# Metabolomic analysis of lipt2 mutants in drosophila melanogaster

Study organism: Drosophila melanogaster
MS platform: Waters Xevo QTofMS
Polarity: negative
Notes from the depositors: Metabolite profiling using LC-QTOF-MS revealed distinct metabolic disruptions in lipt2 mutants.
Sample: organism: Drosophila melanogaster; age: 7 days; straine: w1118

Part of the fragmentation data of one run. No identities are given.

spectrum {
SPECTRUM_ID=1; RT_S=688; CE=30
#m/z,relative abundance [%]
59.0151,100
126.0942,71
160.8454,61
141.0133,49
156.9908,39
162.8400,38
158.9251,36
111.0832,34
170.0870,34
108.9041,34
157.0849,32
92.9308,26
558.8897,24
110.8967,23
164.8338,23
99.0410,22
94.9286,19
118.9315,19
506.0135,19
201.8367,18
72.0485,15
85.0288,15
100.9354,15
112.9836,15
126.9949,15
129.0871,15
70.9473,11
71.0128,11
}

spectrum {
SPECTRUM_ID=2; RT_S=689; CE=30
#m/z,relative abundance [%]
59.0143,100
162.8375,93
160.8493,54
158.9179,50
408.0229,50
157.0869,43
505.9851,43
126.0911,40
92.9308,37
141.0202,37
558.8896,31
108.9006,28
328.0373,28
94.9253,22
100.9328,22
110.8974,22
111.0830,22
164.8405,22
176.9407,22
272.9496,22
156.9843,21
170.0874,21
127.0004,19
215.0506,19
346.0592,17
71.0235,15
89.0254,15
102.9629,15
}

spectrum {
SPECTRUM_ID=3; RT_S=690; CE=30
#m/z,relative abundance [%]
158.9265,100
59.0163,97
160.8446,79
408.0122,67
505.9838,62
162.8399,54
558.8921,46
426.0274,41
445.9696,35
126.0940,31
176.9419,28
94.9260,26
108.9041,26
543.9442,23
346.0506,21
127.0040,21
157.0831,21
141.0133,18
102.9561,15
110.9025,15
164.8311,15
272.9608,15
78.9610,13
92.9236,13
87.0080,10
99.0493,10
101.9291,10
134.0425,10
}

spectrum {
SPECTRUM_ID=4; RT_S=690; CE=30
#m/z,relative abundance [%]
158.9250,100
505.9896,67
407.9992,54
59.0155,46
160.8434,42
426.0224,38
162.8401,37
558.8856,36
92.9272,23
429.9926,23
543.9484,23
108.8960,21
445.9474,21
126.0887,21
87.0153,19
100.9330,19
176.9417,18
141.0179,17
346.0532,17
272.9579,15
111.0777,14
164.8347,13
581.9217,13
157.0825,11
110.9015,10
102.9589,10
127.0125,10
217.0398,10
}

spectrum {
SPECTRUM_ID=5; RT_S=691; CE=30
#m/z,relative abundance [%]
158.9261,100
505.9916,47
162.8415,45
160.8481,41
408.0163,34
59.0173,33
543.9370,25
558.8985,25
157.0869,23
445.9518,23
92.9285,20
176.9353,20
426.0111,19
126.0917,14
272.9569,13
346.0607,12
581.9139,12
94.9242,11
110.8981,11
328.0312,11
141.0209,11
108.9004,9
101.0239,9
409.0031,8
99.0460,8
127.0080,8
134.0406,8
565.9008,8
}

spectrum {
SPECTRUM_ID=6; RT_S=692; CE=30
#m/z,relative abundance [%]
158.9252,100
505.9840,85
59.0151,59
160.8466,47
408.0038,47
162.8397,41
92.9290,28
426.0223,28
558.8915,28
156.9895,24
157.0864,22
164.8346,22
110.9048,21
543.9504,21
116.9698,20
176.9368,20
445.9637,18
141.0154,16
272.9545,16
430.0013,15
127.0030,14
134.0500,14
170.0787,12
158.8507,12
70.9472,10
111.0862,10
221.8396,10
328.0450,10
}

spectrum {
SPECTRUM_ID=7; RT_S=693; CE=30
#m/z,relative abundance [%]
158.9238,100
408.0114,73
59.0155,69
160.8405,55
162.8373,50
505.9879,44
108.9034,34
141.0113,34
102.9570,26
110.8995,24
92.9299,21
94.9288,21
156.9865,21
176.9341,21
558.8829,21
113.0800,18
157.0839,18
164.8424,18
543.9564,18
126.0913,18
127.0130,16
426.0224,16
429.9933,16
445.9509,16
100.9323,14
93.0401,13
581.8923,13
99.9275,11
}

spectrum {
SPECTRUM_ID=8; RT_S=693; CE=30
#m/z,relative abundance [%]
160.8394,100
59.0163,90
158.9248,74
162.8413,59
92.9279,44
141.0154,44
408.0174,44
505.9748,44
100.9330,38
164.8440,34
94.9245,33
558.9056,33
543.9362,30
108.9043,26
111.0880,26
116.9730,26
176.9354,26
201.8383,26
89.0285,22
101.0196,22
112.9851,22
126.0964,22
156.9886,22
102.9589,19
429.9802,19
445.9884,19
78.9599,17
126.9914,16
}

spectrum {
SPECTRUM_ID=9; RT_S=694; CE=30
#m/z,relative abundance [%]
59.0159,100
160.8440,80
162.8387,41
141.0155,35
158.9212,35
408.0189,30
506.0054,30
92.9304,28
201.8355,22
157.0898,20
73.0324,19
164.8342,19
543.9359,19
94.9255,17
102.9574,16
558.9072,16
581.8839,16
108.9010,14
111.0087,14
112.9835,14
72.9412,11
116.9632,11
126.0895,11
126.9973,11
127.0807,11
429.9834,11
104.9568,8
110.8983,8
}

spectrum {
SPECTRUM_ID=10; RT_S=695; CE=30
#m/z,relative abundance [%]
59.0150,100
160.8419,79
162.8439,72
141.0193,56
92.9334,51
110.9008,44
87.0082,40
108.9059,36
100.9323,32
94.9298,28
127.0804,28
164.8409,28
102.9562,26
126.9938,24
156.9872,24
408.0102,24
558.9120,24
158.9307,20
70.0257,20
71.0150,20
72.9439,20
126.0864,20
134.0510,20
157.0805,20
201.8208,20
505.9814,20
99.0407,16
111.0824,16
}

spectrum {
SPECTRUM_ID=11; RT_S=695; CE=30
#m/z,relative abundance [%]
59.0162,100
160.8445,53
141.0205,51
162.8369,51
156.9870,30
94.9202,27
92.9326,23
126.0899,18
201.8367,18
100.9344,15
108.9031,15
164.8319,15
505.9767,15
158.9256,14
129.0925,13
72.9465,12
87.0100,12
102.9623,12
127.0785,12
181.0644,12
558.8937,12
71.0573,9
86.0596,9
101.0355,9
101.9246,9
110.8989,9
112.9817,9
116.9237,9
}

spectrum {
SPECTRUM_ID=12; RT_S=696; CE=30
#m/z,relative abundance [%]
59.0140,100
160.8389,83
92.9283,75
162.8369,55
108.8992,46
558.8875,42
141.0192,36
407.9998,29
100.9341,22
94.9249,21
118.9269,21
164.8381,21
316.7063,21
505.9769,21
657.3596,21
111.0849,17
127.0085,17
129.0899,17
156.9870,17
158.9291,17
201.8330,17
72.9426,12
78.9632,12
85.0671,12
87.0457,12
89.0337,12
102.9498,12
110.9171,12
}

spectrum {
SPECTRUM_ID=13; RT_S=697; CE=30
#m/z,relative abundance [%]
59.0156,100
160.8443,67
110.9002,50
108.9062,48
141.0155,45
92.9301,41
94.9253,36
102.9596,36
127.0080,32
162.8358,32
201.8357,32
142.9739,27
158.9258,25
101.0275,23
116.9709,23
156.9889,23
558.8977,23
89.0239,22
112.9920,18
127.0726,18
85.0320,14
100.9289,14
110.0308,14
113.0203,14
125.8812,14
126.0932,14
132.9342,14
217.8413,14
}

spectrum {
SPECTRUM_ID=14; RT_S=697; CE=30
#m/z,relative abundance [%]
59.0143,100
92.9287,64
160.8467,59
141.0151,53
162.8399,38
94.9280,35
108.9041,30
110.8953,27
100.9409,26
89.0222,22
102.9602,22
111.0778,19
657.3606,19
71.0127,18
72.9564,15
115.0784,15
118.9229,15
142.9784,15
156.9820,15
164.8324,15
179.0582,15
158.9208,14
99.9291,13
78.9552,11
86.0580,11
95.0411,11
109.0749,11
112.9799,11
}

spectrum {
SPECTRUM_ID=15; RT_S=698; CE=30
#m/z,relative abundance [%]
59.0162,100
141.0169,54
127.0032,51
92.9284,49
102.9625,36
110.8992,36
156.9919,29
164.8262,29
108.9020,25
162.8376,25
657.3301,25
100.9304,22
112.9822,22
115.0219,22
118.9289,22
111.0759,18
114.0180,18
160.8404,18
70.9509,17
94.9261,14
101.0247,14
104.9491,14
121.0298,14
126.0946,14
158.9229,14
201.8419,14
225.0867,14
142.9758,11
}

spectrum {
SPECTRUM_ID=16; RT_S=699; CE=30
#m/z,relative abundance [%]
59.0153,100
92.9298,61
141.0174,53
108.9032,45
94.9280,37
160.8451,33
100.9339,29
102.9604,29
114.0214,25
181.0810,22
112.9874,20
162.8367,20
86.0595,16
125.0463,16
156.9958,16
258.7760,16
104.9484,12
110.8970,12
111.0722,12
115.0054,12
116.9730,12
124.0422,12
129.0939,12
132.9591,12
134.0511,12
137.0518,12
164.8439,12
168.8603,12
}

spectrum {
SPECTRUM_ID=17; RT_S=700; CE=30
#m/z,relative abundance [%]
59.0145,100
94.9295,35
160.8463,29
92.9301,26
114.0204,26
126.9954,26
141.0179,24
156.9985,23
100.9389,21
243.1635,21
108.9028,18
89.0237,15
112.9876,15
162.8367,15
102.9587,12
72.9387,12
111.0835,12
113.0171,12
158.9317,12
313.2132,12
164.8461,11
110.9072,10
118.9733,10
116.9737,9
71.0424,9
78.9564,9
87.0519,9
100.0384,9
}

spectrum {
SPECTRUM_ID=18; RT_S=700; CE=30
#m/z,relative abundance [%]
59.0141,100
141.0143,61
114.0195,48
92.9277,41
100.9290,37
110.9004,37
225.1683,33
142.9776,29
156.9838,29
162.8426,29
102.9590,25
111.0790,25
94.9233,20
118.9289,20
127.0006,20
216.9999,20
116.9728,19
71.0527,16
104.9520,16
108.8964,16
112.9992,16
126.0865,16
219.8447,16
311.1581,16
130.9496,16
71.0088,13
87.0077,12
72.9476,12
}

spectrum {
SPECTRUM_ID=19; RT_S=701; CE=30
#m/z,relative abundance [%]
59.0156,100
92.9330,30
225.1639,30
243.1709,30
108.9016,27
114.0224,27
110.8970,20
100.9289,17
141.0107,17
102.9484,17
118.9297,17
94.9281,15
311.1447,12
676.7749,12
677.7654,12
70.0308,10
89.0318,10
99.0410,10
126.0941,10
128.9566,10
132.9431,10
160.8389,10
313.2158,10
558.9291,10
649.2729,10
710.2932,10
251.0781,10
71.0170,8
}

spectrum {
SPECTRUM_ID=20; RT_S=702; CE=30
#m/z,relative abundance [%]
59.0158,100
114.0200,49
141.0178,45
92.9305,43
311.1265,30
108.8978,26
116.9725,26
156.9896,24
225.1638,20
243.1615,20
94.9265,17
100.9322,17
96.9242,15
85.0355,13
110.9048,13
116.9299,13
126.0957,13
132.9483,13
142.9693,13
558.8947,13
158.9301,12
60.0195,10
89.0201,10
101.0594,10
102.9516,10
104.9676,10
111.0973,10
118.9342,10
}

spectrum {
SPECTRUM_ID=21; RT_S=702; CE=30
#m/z,relative abundance [%]
59.0158,100
114.0178,48
108.9029,39
92.9364,30
311.1443,30
110.8964,27
112.9829,27
118.9311,27
710.2750,24
156.9890,21
102.9545,18
141.0208,18
225.1616,18
73.0323,15
72.9461,12
111.0789,12
142.9776,12
146.9720,12
244.1638,12
62.0757,9
70.9434,9
94.9361,9
101.0351,9
112.8954,9
113.0322,9
115.0684,9
127.0078,9
164.8674,9
}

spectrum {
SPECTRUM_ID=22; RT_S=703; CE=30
#m/z,relative abundance [%]
59.0149,100
92.9304,35
141.0190,34
102.9597,34
70.9479,33
114.0213,31
108.9016,24
127.0034,24
156.9839,24
162.8436,24
311.1438,24
111.0798,17
116.9692,17
313.2061,17
155.0644,16
71.0584,14
110.8977,14
118.9341,14
134.0519,14
157.0859,14
243.1726,14
66.7481,10
72.0457,10
85.0308,10
87.0533,10
88.0395,10
93.0340,10
94.9300,10
}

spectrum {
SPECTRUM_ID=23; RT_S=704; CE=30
#m/z,relative abundance [%]
59.0160,100
141.0223,56
108.8990,48
92.9318,40
728.3898,39
94.9276,37
110.9008,36
102.9567,28
127.0062,28
160.8482,24
72.0470,24
101.0290,24
73.0340,20
142.9709,20
156.9866,20
170.0835,20
225.1617,20
311.1331,20
87.0070,16
100.9377,16
111.0837,16
112.9864,16
114.0195,16
121.0279,16
181.0687,16
341.1011,16
558.9225,16
677.2979,16
}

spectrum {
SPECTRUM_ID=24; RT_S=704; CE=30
#m/z,relative abundance [%]
59.0154,100
728.3829,32
112.9860,29
141.0141,25
142.9740,25
100.9342,22
114.0165,22
311.1326,22
94.9271,19
108.8992,19
92.9302,17
102.9606,16
134.9425,16
126.9908,15
127.0662,13
164.8370,13
201.8411,13
729.3611,13
116.9813,13
73.0303,10
78.9565,10
101.0257,10
104.9589,10
110.9039,10
111.0908,10
118.9266,10
126.0819,10
142.0239,10
}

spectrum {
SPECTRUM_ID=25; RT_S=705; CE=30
#m/z,relative abundance [%]
59.0149,100
728.3755,54
100.9328,39
108.9016,39
141.0180,39
92.9306,38
156.9860,32
94.9306,25
142.9717,22
102.9561,21
110.8992,21
118.9321,21
162.8427,21
114.0257,18
181.0787,18
126.9949,14
72.9465,14
87.0105,14
99.0493,14
219.0503,14
729.3940,14
71.0513,11
91.0600,11
98.9356,11
101.0321,11
116.9734,11
160.8292,11
168.8543,11
}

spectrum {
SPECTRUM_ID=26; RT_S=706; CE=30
#m/z,relative abundance [%]
59.0159,100
108.9015,76
141.0156,52
728.4135,52
92.9271,48
94.9244,47
729.4053,43
110.9010,33
89.0236,24
102.9570,24
127.0113,24
311.1410,24
71.0144,23
112.9942,19
216.9923,19
73.0344,14
86.0619,14
99.0380,14
101.0257,14
111.0776,14
114.0197,14
118.9194,14
127.0705,14
157.0800,14
160.8448,14
162.8414,14
181.0821,14
226.1730,14
}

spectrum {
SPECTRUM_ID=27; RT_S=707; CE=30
#m/z,relative abundance [%]
59.0134,100
141.0168,60
94.9258,40
92.9311,33
108.9031,33
101.0261,27
102.9576,23
110.8969,23
126.9986,17
89.0293,17
100.9242,17
132.9438,17
162.8367,17
72.9426,14
728.3723,13
156.9851,13
70.9408,10
73.0321,10
96.9245,10
96.9639,10
99.0368,10
111.0755,10
116.9750,10
123.0415,10
125.0674,10
126.0913,10
139.0590,10
177.0586,10
}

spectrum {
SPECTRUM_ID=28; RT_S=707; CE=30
#m/z,relative abundance [%]
59.0171,100
160.8483,81
141.0144,75
94.9242,71
108.9074,71
92.9255,56
728.3633,49
112.9898,45
118.9277,44
100.9331,40
114.0180,31
162.8391,31
170.0838,31
85.0261,25
102.9587,25
110.8977,25
558.8868,25
729.4135,25
70.9452,19
72.9456,19
99.0432,19
111.0793,19
126.0876,19
128.9589,19
142.9598,19
145.9531,19
181.0669,19
118.9739,18
}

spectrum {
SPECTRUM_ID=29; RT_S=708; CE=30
#m/z,relative abundance [%]
59.0151,100
94.9289,33
141.0220,32
92.9319,30
100.9397,27
127.0043,22
111.0807,20
156.9866,20
110.9077,17
162.8361,17
728.3998,17
108.8972,16
118.9395,13
160.8425,13
164.8324,13
341.1195,13
70.9530,10
85.0241,10
87.0108,10
87.0519,10
88.9999,10
89.0192,10
104.9501,10
112.9879,10
168.8604,10
178.8596,10
186.9648,10
314.7188,10
}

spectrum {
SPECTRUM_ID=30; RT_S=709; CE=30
#m/z,relative abundance [%]
59.0129,100
141.0120,68
92.9296,50
217.0365,38
156.9789,34
102.9594,30
110.9034,26
94.9333,23
126.9945,23
101.0280,19
207.0593,19
100.9290,18
160.8429,17
118.9289,15
130.9541,15
132.9575,15
162.8418,15
181.0717,15
558.8841,15
112.9732,13
71.0126,11
84.0393,11
99.0458,11
107.0417,11
116.9304,11
129.0882,11
164.8216,11
164.8512,11
}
